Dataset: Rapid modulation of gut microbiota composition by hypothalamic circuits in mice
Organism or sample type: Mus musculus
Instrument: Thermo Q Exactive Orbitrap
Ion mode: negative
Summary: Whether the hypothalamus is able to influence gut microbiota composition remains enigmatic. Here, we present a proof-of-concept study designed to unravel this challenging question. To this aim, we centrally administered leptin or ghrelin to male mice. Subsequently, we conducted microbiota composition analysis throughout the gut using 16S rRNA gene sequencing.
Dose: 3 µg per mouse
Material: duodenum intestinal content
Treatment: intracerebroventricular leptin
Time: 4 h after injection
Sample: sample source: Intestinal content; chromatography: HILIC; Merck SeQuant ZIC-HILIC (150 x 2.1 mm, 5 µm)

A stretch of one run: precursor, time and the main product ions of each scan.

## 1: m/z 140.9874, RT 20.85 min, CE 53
62.800:91 63.428:89 96.363:100

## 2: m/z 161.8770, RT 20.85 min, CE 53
61.988:37 78.092:44 91.992:52 143.867:100

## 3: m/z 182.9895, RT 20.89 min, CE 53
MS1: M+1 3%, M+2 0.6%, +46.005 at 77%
68.996:100 112.987:26

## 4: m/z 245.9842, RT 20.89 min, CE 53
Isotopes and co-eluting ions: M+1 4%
61.988:100

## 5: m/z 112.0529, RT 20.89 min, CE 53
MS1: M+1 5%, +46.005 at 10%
52.951:5 59.277:5 63.865:5 73.683:5 76.438:5 78.574:5 85.938:5 89.855:6 112.053:100

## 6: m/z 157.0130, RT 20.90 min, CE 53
89.025:100 91.992:61 109.026:32 119.150:34 133.124:38

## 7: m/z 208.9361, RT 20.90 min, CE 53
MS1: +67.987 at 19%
51.852:11 61.328:12 61.988:100 71.724:15 76.030:13 90.610:16 165.580:15

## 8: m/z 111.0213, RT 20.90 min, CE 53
68.079:60 78.960:71 91.990:70 93.897:73 111.021:100

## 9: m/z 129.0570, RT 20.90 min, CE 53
51.449:10 64.587:14 70.292:16 73.400:14 81.317:16 82.165:12 84.944:100 86.384:14 109.363:14

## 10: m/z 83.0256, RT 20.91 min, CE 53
54.074:29 57.949:33 69.020:35 83.026:100

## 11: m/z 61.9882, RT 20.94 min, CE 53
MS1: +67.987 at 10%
61.988:100

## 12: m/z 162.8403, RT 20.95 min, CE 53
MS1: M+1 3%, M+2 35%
61.988:16 67.993:5 89.097:6 91.991:7 131.061:7 162.840:100

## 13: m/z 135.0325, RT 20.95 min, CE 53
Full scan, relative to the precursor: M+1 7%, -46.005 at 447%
54.964:5 55.045:5 65.015:46 66.010:17 77.912:5 82.957:6 89.025:15 92.026:100 135.033:61

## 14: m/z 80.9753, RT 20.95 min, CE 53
59.345:79 60.898:83 63.696:87 66.535:80 69.166:100 78.561:82

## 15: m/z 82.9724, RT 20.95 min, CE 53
80.290:100

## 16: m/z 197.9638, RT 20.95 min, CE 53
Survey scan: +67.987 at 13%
51.952:6 61.988:100 68.996:10 73.072:7 80.099:6 180.107:9

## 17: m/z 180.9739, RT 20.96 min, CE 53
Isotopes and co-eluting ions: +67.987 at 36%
55.392:39 60.304:43 82.628:44 92.026:65 92.921:100 117.362:50 135.033:57

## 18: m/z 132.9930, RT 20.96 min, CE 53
68.996:100 91.989:16 91.994:16

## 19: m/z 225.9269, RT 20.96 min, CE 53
55.690:8 59.805:8 59.881:8 60.070:7 61.988:100 69.724:8 76.423:9 87.831:9 91.991:19 104.460:8 104.468:8 109.588:9 149.609:9 159.716:9 164.790:9 173.234:8

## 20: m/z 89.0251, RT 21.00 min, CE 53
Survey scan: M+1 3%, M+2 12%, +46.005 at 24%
62.842:2 63.795:2 71.014:3 87.009:5 89.025:100

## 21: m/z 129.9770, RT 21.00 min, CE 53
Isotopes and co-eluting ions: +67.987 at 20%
61.988:100

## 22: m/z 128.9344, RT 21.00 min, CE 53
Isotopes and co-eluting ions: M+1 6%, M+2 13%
59.651:10 78.294:10 84.866:12 84.944:100 89.170:10 91.993:14

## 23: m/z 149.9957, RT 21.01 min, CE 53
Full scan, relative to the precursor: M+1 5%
54.391:62 85.246:62 86.796:66 91.990:100

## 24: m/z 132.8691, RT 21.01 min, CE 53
50.913:9 62.917:13 68.996:64 91.991:17 132.869:100

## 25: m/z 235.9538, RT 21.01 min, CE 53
61.988:100

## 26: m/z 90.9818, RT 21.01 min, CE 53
52.466:83 60.647:100 86.717:93

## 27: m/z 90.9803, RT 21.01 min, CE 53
50.852:71 53.451:74 53.493:79 66.019:100 69.952:100

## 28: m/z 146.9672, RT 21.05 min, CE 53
61.988:100

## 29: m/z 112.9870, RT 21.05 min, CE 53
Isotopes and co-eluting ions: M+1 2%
68.996:100 112.987:4

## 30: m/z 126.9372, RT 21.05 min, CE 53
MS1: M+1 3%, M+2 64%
82.947:100 91.993:11 102.889:7

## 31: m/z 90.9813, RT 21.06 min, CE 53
58.559:100

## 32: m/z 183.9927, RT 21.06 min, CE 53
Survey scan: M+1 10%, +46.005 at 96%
57.976:16 68.996:100 69.999:51 91.991:9 112.988:14 113.991:15

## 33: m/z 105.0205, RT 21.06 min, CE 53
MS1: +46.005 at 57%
51.493:6 53.343:6 56.759:6 59.014:100 69.798:7 71.176:6 77.547:7 86.716:6 91.990:7

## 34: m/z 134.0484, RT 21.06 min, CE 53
60.075:19 68.920:21 69.975:19 72.098:29 107.037:35 121.858:24 134.049:100

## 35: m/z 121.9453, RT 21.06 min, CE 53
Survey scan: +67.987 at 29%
61.988:100 63.983:14 78.004:16 94.031:33

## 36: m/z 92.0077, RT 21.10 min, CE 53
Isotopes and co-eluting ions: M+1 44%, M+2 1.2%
58.255:84 62.395:97 69.310:88 86.211:100

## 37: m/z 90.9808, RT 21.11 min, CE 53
72.343:84 78.893:100 79.727:80

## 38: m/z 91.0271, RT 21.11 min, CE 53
51.103:100

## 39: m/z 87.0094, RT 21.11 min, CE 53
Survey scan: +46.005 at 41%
52.073:88 71.949:96 76.850:100 81.392:84

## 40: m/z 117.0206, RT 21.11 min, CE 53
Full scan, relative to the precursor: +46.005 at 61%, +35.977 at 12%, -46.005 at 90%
73.030:100 99.057:16 100.013:16 117.021:33

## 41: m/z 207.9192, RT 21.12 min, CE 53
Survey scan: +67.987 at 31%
56.150:19 60.120:14 61.355:17 61.988:100 69.037:15 73.452:17 91.992:20 122.241:17 193.532:18

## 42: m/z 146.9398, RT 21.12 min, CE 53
61.988:100

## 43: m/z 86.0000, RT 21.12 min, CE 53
55.631:27 73.925:34 84.435:35 86.000:100

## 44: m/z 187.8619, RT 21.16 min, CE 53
61.988:100 141.869:60 159.880:43 187.862:6

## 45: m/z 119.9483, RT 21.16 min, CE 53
55.870:5 58.848:5 61.988:100 74.267:5 83.999:5

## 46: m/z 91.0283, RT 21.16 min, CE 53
50.533:88 52.231:100 52.503:94 59.234:89 64.143:94 66.081:93 83.664:99

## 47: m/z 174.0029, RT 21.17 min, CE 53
61.988:100 84.964:8 91.992:15 100.006:10 128.037:13

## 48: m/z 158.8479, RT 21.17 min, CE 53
91.989:97 106.866:77 153.010:100 158.848:92

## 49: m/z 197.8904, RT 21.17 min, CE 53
61.988:100 89.045:6 89.094:7 91.993:10

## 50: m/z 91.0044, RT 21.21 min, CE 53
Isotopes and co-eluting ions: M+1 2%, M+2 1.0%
51.385:85 54.368:77 70.591:100

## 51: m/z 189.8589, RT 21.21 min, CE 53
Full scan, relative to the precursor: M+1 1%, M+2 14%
61.988:100 143.866:57 161.877:38 189.860:6

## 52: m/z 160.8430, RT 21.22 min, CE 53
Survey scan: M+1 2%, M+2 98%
56.962:3 67.886:3 72.082:3 160.843:100

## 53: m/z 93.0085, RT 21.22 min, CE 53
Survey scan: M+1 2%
91.990:100

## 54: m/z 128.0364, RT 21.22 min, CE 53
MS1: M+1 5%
59.238:8 69.445:8 71.780:8 91.992:20 103.693:8 115.248:8 128.037:100

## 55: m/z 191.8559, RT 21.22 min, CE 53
61.988:100 145.863:35 163.875:22 187.847:5

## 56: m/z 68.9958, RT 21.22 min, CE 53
69.010:100

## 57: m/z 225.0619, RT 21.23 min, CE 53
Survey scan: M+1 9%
61.988:100 87.926:44 104.929:96 129.171:26 149.912:28 162.003:27

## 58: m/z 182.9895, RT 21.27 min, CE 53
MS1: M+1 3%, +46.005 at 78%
68.996:100 112.987:25

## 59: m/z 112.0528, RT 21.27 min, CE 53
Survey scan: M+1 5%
50.708:6 51.190:6 52.271:6 64.747:7 81.322:7 91.991:12 108.201:8 112.053:100

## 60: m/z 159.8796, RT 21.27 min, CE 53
61.988:100 91.993:18 135.905:16 141.869:81 151.991:14 159.880:59
